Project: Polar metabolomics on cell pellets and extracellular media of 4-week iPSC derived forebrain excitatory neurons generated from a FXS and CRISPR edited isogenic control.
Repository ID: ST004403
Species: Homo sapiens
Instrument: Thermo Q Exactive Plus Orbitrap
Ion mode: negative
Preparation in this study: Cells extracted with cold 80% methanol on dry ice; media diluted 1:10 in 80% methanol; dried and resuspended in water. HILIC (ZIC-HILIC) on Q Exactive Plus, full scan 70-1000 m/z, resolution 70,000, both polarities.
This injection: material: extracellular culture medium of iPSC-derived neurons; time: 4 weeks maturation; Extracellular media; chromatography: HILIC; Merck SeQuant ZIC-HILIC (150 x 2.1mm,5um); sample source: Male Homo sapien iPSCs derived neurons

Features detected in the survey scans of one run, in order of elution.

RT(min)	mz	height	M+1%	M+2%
7.28	174.067	3.7e5	-	-
7.28	196.062	3.6e5	-	-
7.28	76.003	3.6e5	-	-
7.28	96.008	3.6e5	-	-
7.28	164.082	3.5e5	-	-
7.28	193.072	3.4e5	-	-
7.28	203.056	3.2e5	-	-
7.28	155.035	3.1e5	-	-
7.28	110.043	3.1e5	-	-
7.28	159.030	3.1e5	-	-
7.28	151.062	3.0e5	-	-
7.28	104.024	2.8e5	-	-
7.28	200.057	2.6e5	-	-
7.28	199.073	2.5e5	-	-
7.28	143.035	2.3e5	-	-
7.28	162.030	2.3e5	-	-
7.28	98.035	2.3e5	-	-
7.28	182.047	2.2e5	-	-
7.28	138.874	2.2e5	-	-
7.28	207.088	2.1e5	-	-
7.28	244.084	2.1e5	-	-
7.28	140.071	2.0e5	-	-
7.28	94.040	2.0e5	-	-
7.28	180.077	2.0e5	-	-
7.28	118.004	2.0e5	-	-
7.28	123.030	1.9e5	-	-
7.28	79.029	1.9e5	-	-
7.28	146.046	1.9e5	-	-
7.28	149.054	1.9e5	-	-
7.28	324.076	1.8e5	8	-
7.28	117.045	1.8e5	-	-
7.28	84.027	1.7e5	-	-
7.28	167.057	1.7e5	-	-
7.28	100.003	1.7e5	-	-
7.28	141.030	1.7e5	-	-
7.28	119.035	1.7e5	-	-
7.28	84.019	1.6e5	-	-
7.28	97.003	1.6e5	-	-
7.28	106.048	1.6e5	-	-
7.28	212.057	1.6e5	-	-
7.28	180.041	1.5e5	-	-
7.28	329.153	1.5e5	11	-
7.28	109.003	1.5e5	-	-
7.28	108.044	1.5e5	-	-
7.28	178.073	1.5e5	-	-
7.28	234.100	1.4e5	-	-
7.28	137.054	1.4e5	-	-
7.28	119.043	1.3e5	-	-
7.28	182.056	1.3e5	-	-
7.28	93.045	1.3e5	-	-
7.28	149.082	1.3e5	-	-
7.28	155.045	1.2e5	-	-
7.28	192.077	1.2e5	-	-
7.28	169.833	1.1e5	-	-
7.28	226.085	1.1e5	-	-
7.28	153.066	1.1e5	-	-
7.28	72.992	1.1e5	-	-
7.28	269.015	9.9e4	-	-
7.28	265.085	9.4e4	-	-
7.28	188.046	9.2e4	-	-
7.28	85.039	8.5e4	-	-
7.28	283.095	8.4e4	-	-
7.28	253.086	2.8e5	-	-
7.28	328.169	2.8e5	12	43
7.28	268.096	9.0e4	-	-
7.30	165.836	7.5e5	-	-
7.30	163.839	7.2e5	-	-
7.30	201.088	3.1e5	-	-
7.30	149.035	2.9e5	-	-
7.30	226.073	2.5e5	-	-
7.30	177.041	2.3e5	-	-
7.30	172.070	2.1e5	-	-
7.30	170.046	2.0e5	-	-
7.30	306.120	1.8e5	-	-
7.30	311.044	1.4e5	-	-
7.30	215.057	1.4e5	-	-
7.30	187.073	1.3e5	-	-
7.30	217.091	1.2e5	-	-
7.30	176.065	1.2e5	-	-
7.30	214.109	1.1e5	-	-
7.30	285.111	1.1e5	-	-
7.30	260.998	1.0e5	-	-
7.30	216.052	1.0e5	-	-
7.30	215.105	9.8e4	-	-
7.30	316.981	9.6e4	-	-
7.30	289.070	9.0e4	-	-
7.30	71.012	8.9e4	-	-
7.31	239.004	2.2e5	-	-
7.33	209.934	5.0e5	-	-
7.33	336.899	3.3e5	-	-
7.33	245.078	1.7e5	-	-
7.33	170.996	1.3e5	-	-
7.33	245.043	1.0e5	-	-
7.33	340.104	1.7e5	-	-
7.35	175.024	5.7e5	-	-
7.35	276.932	5.0e5	-	-
7.35	328.081	4.4e5	13	30
7.35	332.916	3.7e5	17	12
7.35	231.110	3.6e5	-	-
7.35	314.086	3.2e5	10	-
